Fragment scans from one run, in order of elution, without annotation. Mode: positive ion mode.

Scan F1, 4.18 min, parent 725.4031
m/z (Th)	120.042	182.099	184.115	223.135	251.129	253.145	342.255	432.250	542.255	542.755
Relative intensity	54.8	100.0	29.9	20.0	46.8	28.5	80.3	37.7	42.7	33.9

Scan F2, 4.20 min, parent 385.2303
m/z (Th)	117.046	129.047	131.063	143.064	155.065	157.081	167.066	169.082	171.097	181.083
Relative intensity	80.4	86.9	100.0	48.0	53.4	53.7	56.3	50.0	37.0	33.2

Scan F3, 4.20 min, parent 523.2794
m/z (Th)	136.054	198.205	199.091	199.208	227.088	233.077	250.105	278.100	296.112	314.125
Relative intensity	87.4	100.0	17.2	12.3	29.6	13.2	15.1	16.3	10.4	12.9

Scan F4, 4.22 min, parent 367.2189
m/z (Th)	105.045	117.046	129.047	131.063	143.064	145.080	155.065	167.066	169.082	181.083
Relative intensity	87.3	65.4	95.0	100.0	80.0	66.9	96.8	74.0	75.0	71.5

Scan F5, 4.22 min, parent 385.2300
m/z (Th)	117.046	129.047	131.063	143.064	145.080	155.065	157.080	167.066	169.082	181.083
Relative intensity	81.3	87.7	100.0	42.3	34.1	41.7	54.2	54.8	43.5	33.9

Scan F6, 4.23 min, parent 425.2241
m/z (Th)	245.100	246.109	259.081	259.118	260.084	313.166	389.200	407.213	408.214	425.224
Relative intensity	1.3	2.0	12.4	1.9	2.0	1.9	1.3	6.9	1.9	100.0

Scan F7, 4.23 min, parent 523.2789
m/z (Th)	136.054	198.204	199.091	227.087	233.077	250.105	278.101	314.125	397.167	423.208
Relative intensity	91.0	100.0	17.1	27.6	16.2	14.0	19.1	12.1	13.9	20.2

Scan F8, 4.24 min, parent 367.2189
m/z (Th)	105.045	129.047	131.063	154.057	155.065	167.066	169.082	181.083	193.083	221.080
Relative intensity	64.0	70.4	67.6	53.6	100.0	73.6	65.5	66.8	87.1	51.5

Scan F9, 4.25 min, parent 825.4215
m/z (Th)	182.099	223.132	234.098	251.129	382.231	432.248	433.250	449.275	563.345	564.349
Relative intensity	79.4	28.4	25.0	100.0	24.4	82.1	24.8	22.0	60.3	23.4

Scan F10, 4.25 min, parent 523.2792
m/z (Th)	70.037	136.053	142.064	198.205	199.207	225.149	227.087	253.144	411.259	423.202
Relative intensity	22.5	91.0	73.7	100.0	20.6	21.4	29.6	58.8	23.6	26.6

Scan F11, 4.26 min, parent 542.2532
m/z (Th)	142.065	182.099	211.131	225.149	235.133	253.146	384.246	394.231	411.258	542.254
Relative intensity	100.0	32.6	26.9	44.7	22.9	98.5	24.7	24.7	26.9	64.1

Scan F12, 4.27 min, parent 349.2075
m/z (Th)	129.047	141.048	143.064	155.065	167.066	169.082	181.083	183.098	195.099	209.115
Relative intensity	83.3	53.4	50.2	99.8	100.0	76.0	81.1	40.2	51.4	45.9

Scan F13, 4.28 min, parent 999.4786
m/z (Th)	407.213	408.216	409.220	511.227	512.230
Relative intensity	100.0	25.1	4.1	28.6	8.6

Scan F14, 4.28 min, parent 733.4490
m/z (Th)	131.063	143.064	145.080	155.065	157.081	169.082	181.082	349.207	715.438	733.449
Relative intensity	100.0	83.5	69.6	73.7	72.2	76.6	67.7	85.6	83.0	93.0

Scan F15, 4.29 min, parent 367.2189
m/z (Th)	105.045	129.047	131.063	143.064	154.057	155.065	167.066	169.082	181.083	193.084
Relative intensity	73.1	70.8	70.2	57.3	60.4	100.0	76.4	71.4	63.8	79.3

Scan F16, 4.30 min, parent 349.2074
m/z (Th)	129.047	141.048	143.064	155.065	167.066	169.081	181.083	183.098	195.100	209.115
Relative intensity	81.1	48.5	47.4	100.0	95.0	80.9	79.5	41.0	51.4	44.2

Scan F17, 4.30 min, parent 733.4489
m/z (Th)	129.047	131.063	133.042	143.064	145.079	155.065	171.098	197.116	207.100	733.450
Relative intensity	79.3	100.0	66.9	81.1	78.6	76.5	69.7	71.7	66.7	97.8

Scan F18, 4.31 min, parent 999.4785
m/z (Th)	407.213	408.217	409.220	511.227	512.231
Relative intensity	100.0	24.6	3.7	22.3	7.0

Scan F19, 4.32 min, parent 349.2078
m/z (Th)	129.047	141.049	143.064	155.065	167.066	169.082	179.067	181.083	195.100	209.115
Relative intensity	71.3	51.2	39.2	74.8	100.0	68.2	38.6	71.1	49.8	43.2

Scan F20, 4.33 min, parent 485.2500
m/z (Th)	129.047	155.065	157.080	167.066	169.081	181.083	193.083	195.099	221.081	239.092
Relative intensity	64.8	100.0	48.2	84.0	74.5	70.8	79.0	53.3	75.7	59.7

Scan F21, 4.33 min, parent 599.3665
m/z (Th)	182.099	299.247	300.251	301.104
Relative intensity	10.8	100.0	25.1	9.7

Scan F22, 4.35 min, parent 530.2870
m/z (Th)	136.054	199.091	212.221	213.225	227.088	233.077	250.105	278.101	296.113	314.124
Relative intensity	89.8	17.4	100.0	17.6	29.4	14.2	12.9	15.5	14.0	14.2

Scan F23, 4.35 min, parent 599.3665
m/z (Th)	136.090	164.087	182.099	183.101	197.116	243.218	299.247	300.250	301.105
Relative intensity	4.1	3.7	19.8	3.6	3.2	3.0	100.0	21.9	9.9

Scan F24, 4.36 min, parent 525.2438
m/z (Th)	70.036	136.054	199.091	212.221	227.087	233.077	250.106	278.101	407.213	408.216
Relative intensity	8.5	50.4	12.1	70.6	15.6	8.8	9.0	7.4	100.0	29.8

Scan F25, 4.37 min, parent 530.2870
m/z (Th)	136.054	199.091	212.222	213.225	227.087	233.078	250.105	278.102	296.113	314.124
Relative intensity	77.2	16.3	100.0	18.1	29.7	15.5	11.7	17.5	12.3	11.8

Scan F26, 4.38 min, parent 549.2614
m/z (Th)	518.243	518.743	527.249	527.750	535.265	535.764	540.256	540.757	541.256	549.261
Relative intensity	4.4	3.5	9.6	6.0	6.2	4.0	15.1	13.1	5.1	100.0

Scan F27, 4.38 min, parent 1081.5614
m/z (Th)	549.262	549.763	550.264	1025.525	1042.557	1043.558	1053.500	1059.580	1060.580	1081.561
Relative intensity	59.3	35.2	11.9	4.1	7.0	4.1	5.4	12.6	7.2	100.0

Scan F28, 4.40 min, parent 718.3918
m/z (Th)	102.030	115.062	136.054	198.106	226.104	226.201	328.239	356.235	540.770	718.391
Relative intensity	34.7	75.8	85.4	23.5	100.0	34.3	35.8	62.4	26.5	49.3

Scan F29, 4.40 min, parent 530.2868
m/z (Th)	136.054	199.091	212.222	213.225	227.088	233.077	237.207	250.105	278.102	314.125
Relative intensity	81.5	18.5	100.0	15.8	25.4	12.4	12.8	12.0	14.2	12.8

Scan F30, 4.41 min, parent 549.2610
m/z (Th)	518.241	518.743	527.248	527.750	535.262	535.764	540.256	540.755	541.255	549.261
Relative intensity	5.2	3.8	9.8	6.6	6.2	4.4	17.2	12.8	5.8	100.0

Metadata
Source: Bacillus sp.
Mass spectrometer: impact HD
Material: culture extract of skin isolate
Extract: SPE HLB, 100% MeOH elution
Medium: TSB
Setting: human skin isolate
Dataset: Human Skin Microbiome Isolates
Accession: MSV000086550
